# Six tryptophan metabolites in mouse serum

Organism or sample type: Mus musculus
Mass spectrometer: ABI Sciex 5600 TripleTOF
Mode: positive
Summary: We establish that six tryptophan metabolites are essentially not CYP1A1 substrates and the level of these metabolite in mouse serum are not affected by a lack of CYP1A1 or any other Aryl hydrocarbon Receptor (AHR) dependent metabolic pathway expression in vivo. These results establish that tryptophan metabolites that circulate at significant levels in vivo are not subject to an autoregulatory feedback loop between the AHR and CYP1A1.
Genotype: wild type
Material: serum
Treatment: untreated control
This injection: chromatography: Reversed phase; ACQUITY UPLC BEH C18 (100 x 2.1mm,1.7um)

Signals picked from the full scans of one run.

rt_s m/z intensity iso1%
580 300.149 2.0e2 -
580 482.329 2.0e2 -
580 699.490 1.9e2 -
580 249.149 1.9e2 -
580 137.963 1.9e2 -
580 90.507 1.7e2 -
580 225.148 1.6e2 -
580 518.302 1.5e2 -
580 307.151 1.4e2 -
580 102.091 1.3e2 -
582 256.125 5.6e1 -
585 363.218 4.9e2 -
585 297.169 2.9e2 -
585 294.195 1.5e2 -
589 359.258 9.8e2 -
589 369.190 3.4e2 -
589 448.298 2.8e2 -
589 138.976 1.7e2 -
589 201.074 1.1e2 -
589 153.053 1.1e2 -
589 77.998 1.0e2 -
589 314.167 9.2e1 -
589 80.049 8.9e1 -
592 293.172 2.0e3 -
592 181.122 6.5e2 -
592 459.255 6.0e2 -
592 335.126 5.7e2 -
592 503.320 5.7e2 -
592 122.096 5.5e2 -
592 263.126 5.2e2 -
592 223.133 4.7e2 -
592 283.151 4.6e2 -
592 570.389 4.4e2 -
592 307.085 4.3e2 -
592 163.112 4.2e2 -
592 235.170 4.2e2 -
592 586.417 3.9e2 -
592 396.261 3.8e2 -
592 641.445 3.6e2 -
592 332.212 3.4e2 -
592 294.193 3.2e2 -
592 553.359 2.8e2 -
592 357.152 2.8e2 -
592 352.237 2.7e2 -
592 821.375 2.7e2 -
592 139.112 2.7e2 -
592 191.107 2.4e2 -
592 476.293 2.3e2 -
592 584.408 2.2e2 -
592 327.143 2.2e2 -
592 932.174 2.0e2 -
592 231.160 2.0e2 -
592 490.307 1.9e2 -
592 382.283 1.8e2 -
592 275.165 1.7e2 -
594 368.269 3.0e2 -
594 155.068 1.6e2 -
594 371.314 1.6e2 -
594 223.169 1.3e2 -
594 221.116 1.3e2 -
594 83.940 1.0e2 -
596 315.142 3.3e2 -
596 229.143 2.1e2 -
596 293.135 1.9e2 -
599 251.126 8.8e2 -
599 193.122 5.4e2 -
599 390.257 3.8e2 -
599 575.340 2.2e2 -
599 437.238 1.8e2 -
601 487.293 6.4e2 -
601 96.960 6.4e2 -
601 542.392 5.9e2 -
601 302.166 5.5e2 -
601 426.309 5.0e2 -
601 274.171 4.9e2 -
601 657.477 4.2e2 -
601 686.476 4.0e2 -
601 273.109 3.9e2 -
601 642.449 3.7e2 -
601 145.930 3.6e2 -
601 133.928 3.5e2 -
601 473.272 3.0e2 -
601 556.371 2.8e2 -
601 116.070 2.6e2 -
601 81.937 2.3e2 -
601 323.185 2.3e2 -
601 655.426 2.3e2 -
601 78.998 2.2e2 -
601 108.080 2.1e2 -
601 194.120 2.1e2 -
601 336.131 2.1e2 -
601 56.012 2.0e2 -
601 295.152 1.7e2 -
601 215.091 1.7e2 -
601 699.488 1.3e2 -
601 99.968 1.3e2 -
606 330.197 3.6e2 -
606 172.977 2.7e2 -
606 534.331 2.3e2 -
606 309.131 1.5e2 -
608 112.955 1.5e3 -
608 327.177 5.8e2 -
608 454.304 5.6e2 -
608 344.154 5.6e2 -
608 412.289 3.2e2 -
608 384.296 2.8e2 -
608 305.160 2.4e2 -
611 972.033 1.8e3 103
611 972.254 1.5e3 -
611 972.479 1.5e3 -
611 934.865 6.9e2 -
611 850.783 6.5e2 -
611 975.023 2.5e2 -
613 775.644 2.0e3 -
613 846.339 1.9e3 -
613 932.170 1.7e3 136
613 935.760 1.5e3 -
613 425.168 1.3e3 -
613 847.789 1.2e3 -
613 929.770 1.1e3 -
613 934.070 1.0e3 -
613 934.166 8.8e2 112
613 847.517 8.7e2 -
613 928.566 7.4e2 -
613 641.445 3.4e2 -
615 383.204 4.8e2 -
615 293.198 3.6e2 -
623 442.338 2.4e2 -
625 157.084 5.2e2 -
625 55.934 3.9e2 -
625 124.087 3.8e2 -
625 241.884 3.4e2 -
625 500.379 1.9e2 -
625 56.012 1.9e2 -
625 61.039 1.8e2 -
627 236.163 1.1e3 -
627 214.180 5.3e2 -
627 484.349 3.2e2 -
630 828.414 1.1e3 -
632 988.371 1.9e3 -
632 975.031 1.8e3 109
632 873.932 1.8e3 -
632 875.628 1.7e3 -
632 988.706 1.6e3 -
632 875.829 1.6e3 -
632 875.530 1.6e3 -
632 975.586 1.5e3 94
632 873.130 1.4e3 -
632 971.919 1.3e3 163
632 977.690 1.3e3 60
632 973.922 1.2e3 -
632 875.426 1.1e3 134
632 973.809 1.1e3 -
632 988.146 1.0e3 184
632 979.022 9.1e2 88
632 988.929 8.7e2 -
632 978.136 8.5e2 -
632 978.028 8.2e2 -
632 982.576 7.7e2 54
632 981.021 7.7e2 78
632 878.724 7.5e2 94
632 979.466 7.4e2 98
632 969.805 7.3e2 -
632 985.242 7.0e2 -
632 981.244 6.8e2 -
632 982.909 6.7e2 -
632 878.124 6.1e2 -
632 981.687 5.2e2 117
632 987.247 4.1e2 -
632 880.427 3.4e2 -
634 974.475 1.8e3 119
634 960.474 1.3e3 89
634 967.037 1.3e3 -
634 935.575 1.1e3 -
634 935.466 1.1e3 -
634 877.933 9.5e2 -
634 990.235 9.2e2 -
634 935.358 9.1e2 111
634 935.912 8.8e2 -
634 962.245 8.6e2 -
634 960.697 8.6e2 -
634 987.457 8.2e2 -
634 982.125 7.8e2 105
634 960.919 7.0e2 -
634 984.349 6.6e2 80
634 979.801 6.5e2 120
634 993.675 5.5e2 -
634 881.019 5.2e2 -
634 881.123 5.2e2 -
634 883.221 5.1e2 -
634 984.466 5.0e2 119
634 878.427 4.7e2 -
634 987.793 4.5e2 -
634 985.906 4.5e2 -
634 997.345 3.9e2 -
634 989.463 3.9e2 -
634 961.472 3.8e2 -
637 319.160 8.9e2 -
637 993.016 2.4e2 -
639 480.279 5.3e2 -
639 958.473 3.9e2 179
639 950.351 3.5e2 -
642 986.809 7.1e2 -
642 983.127 6.4e2 -
642 991.134 5.8e2 -
642 983.346 5.5e2 -
642 961.594 5.3e2 -
642 990.684 5.2e2 -
642 966.252 5.1e2 234
642 986.123 4.7e2 -
644 874.029 2.0e3 -
644 971.587 1.7e3 -
644 973.805 1.3e3 134
644 874.231 1.3e3 -
644 975.470 1.1e3 110
644 986.259 1.0e3 137
644 986.367 9.9e2 -
644 977.356 9.6e2 -
644 876.125 8.7e2 -
644 877.526 8.0e2 -
644 976.253 8.0e2 -
644 966.368 6.8e2 172
644 958.911 6.3e2 -
644 981.801 6.0e2 -
646 874.128 1.8e3 -
646 973.586 1.7e3 -
646 976.914 1.4e3 -
646 877.122 1.2e3 -
646 971.697 1.2e3 -
646 877.322 1.1e3 -
646 812.414 9.7e2 43
646 980.349 9.5e2 -
646 977.241 9.3e2 -
646 980.576 8.5e2 -
646 978.468 8.3e2 91
646 966.472 8.2e2 124
646 980.800 8.2e2 108
646 698.245 7.9e2 -
646 992.899 4.0e2 -
649 980.689 7.6e2 -
649 980.907 6.3e2 -
649 985.560 5.1e2 -
649 683.371 5.0e2 -
649 258.144 4.4e2 -
649 462.268 3.8e2 -
653 498.327 2.1e2 -
656 237.148 6.9e2 -
656 277.142 6.8e2 -
656 415.236 4.1e2 -
656 316.181 3.3e2 -
656 231.159 2.2e2 -
656 258.886 1.8e2 -
656 275.888 1.7e2 -
656 115.963 1.6e2 -
656 85.941 1.5e2 -
656 519.312 1.5e2 -
656 153.127 1.4e2 -
656 307.189 1.4e2 -
656 184.986 1.3e2 -
656 69.012 9.8e1 -
658 331.210 1.5e3 -
658 255.120 1.0e3 -
658 261.111 8.5e2 -
658 417.245 7.0e2 -
658 387.200 6.2e2 -
658 313.162 6.2e2 -
658 569.385 6.1e2 -
658 431.263 5.7e2 -
658 297.169 5.5e2 -
658 563.373 5.3e2 -
658 475.289 4.7e2 -
658 233.115 4.1e2 -
658 117.934 4.1e2 -
658 410.280 4.0e2 -
658 98.961 4.0e2 -
658 186.956 3.7e2 -
658 575.341 3.6e2 -
658 385.220 3.6e2 -
658 244.191 3.6e2 -
658 330.198 3.6e2 -
658 605.383 3.6e2 -
658 599.436 3.5e2 -
658 454.302 3.4e2 -
658 384.293 3.3e2 -
658 533.332 3.3e2 -
658 82.996 3.3e2 -
658 445.277 3.1e2 -
658 68.993 3.0e2 -
658 302.167 3.0e2 -
658 145.929 2.9e2 -
658 236.939 2.8e2 -
658 89.939 2.8e2 -
658 208.944 2.8e2 -
658 214.113 2.7e2 -
658 299.183 2.5e2 -
658 257.248 2.5e2 -
658 325.162 2.4e2 -
658 221.151 2.3e2 -
658 172.977 2.3e2 -
658 191.128 2.2e2 -
658 412.288 2.1e2 -
658 133.928 1.7e2 -
658 216.128 1.5e2 -
658 468.322 1.4e2 -
658 114.971 1.4e2 -
658 163.076 1.3e2 -
658 101.059 1.3e2 -
658 100.956 1.3e2 -
658 130.158 1.1e2 -
658 193.122 1.1e2 -
658 186.222 1.1e2 -
661 55.008 2.7e2 -
661 352.238 1.4e2 -
663 213.148 1.3e3 -
663 253.142 7.7e2 -
663 228.195 7.5e2 -
668 988.020 1.6e3 -
668 987.028 1.6e3 -
668 984.918 1.4e3 -
668 987.800 1.3e3 126
668 986.918 1.3e3 -
668 987.909 1.2e3 59
668 883.931 1.1e3 -
668 986.470 1.0e3 147
668 985.032 9.8e2 -
668 988.581 9.7e2 -
668 980.252 8.2e2 -
668 990.578 7.6e2 -
668 883.831 7.4e2 110
668 985.353 5.1e2 -
668 985.249 4.8e2 -
668 365.195 4.6e2 -
668 983.812 4.5e2 253
668 992.345 2.9e2 -
668 341.193 2.1e2 -
668 287.147 1.8e2 -
668 476.298 1.7e2 -
670 397.183 1.6e3 -
670 429.249 3.9e2 -
670 182.962 3.4e2 -
670 323.182 3.3e2 -
670 279.159 3.3e2 -
670 382.278 3.2e2 -
670 281.175 3.0e2 -
670 185.078 2.9e2 -
670 353.234 2.8e2 -
670 140.068 2.8e2 -
670 392.227 2.8e2 -
670 321.168 2.7e2 -
670 471.310 2.7e2 -
670 418.248 2.6e2 -
670 271.117 2.4e2 -
670 517.291 2.3e2 -
670 67.022 2.2e2 -
670 308.209 2.2e2 -
670 239.162 2.1e2 -
670 655.427 2.1e2 -
670 820.869 2.1e2 -
670 81.937 1.9e2 -
670 116.071 1.9e2 -
670 235.134 1.8e2 -
672 237.149 5.3e2 -
672 600.432 2.8e2 -
672 71.929 2.5e2 -
672 267.161 1.5e2 -
672 195.138 1.3e2 -
672 61.007 1.1e2 -
675 251.128 2.0e3 -
675 462.197 1.5e3 -
675 209.117 7.2e2 -
675 149.023 3.3e2 -
675 332.209 2.7e2 -
675 503.319 2.3e2 -
675 272.155 1.5e2 -
677 56.012 2.0e2 -
677 649.411 9.7e1 -
677 53.844 8.1e1 -
680 112.955 1.2e3 -
680 375.202 9.6e2 -
680 487.303 9.2e2 28
680 505.334 4.4e2 -
680 509.286 4.4e2 -
680 143.959 3.2e2 -
680 309.130 2.8e2 -
680 72.937 2.6e2 -
680 211.132 2.4e2 -
680 263.163 2.3e2 -
680 110.008 2.3e2 -
680 142.966 2.2e2 -
680 473.270 2.2e2 -
680 190.932 2.0e2 -
680 125.986 2.0e2 -
680 114.970 2.0e2 -
680 274.170 1.9e2 -
680 61.040 1.9e2 -
680 100.956 1.3e2 -
680 584.407 1.2e2 -
682 130.966 1.3e3 -
682 271.094 1.1e3 -
682 122.964 8.5e2 -
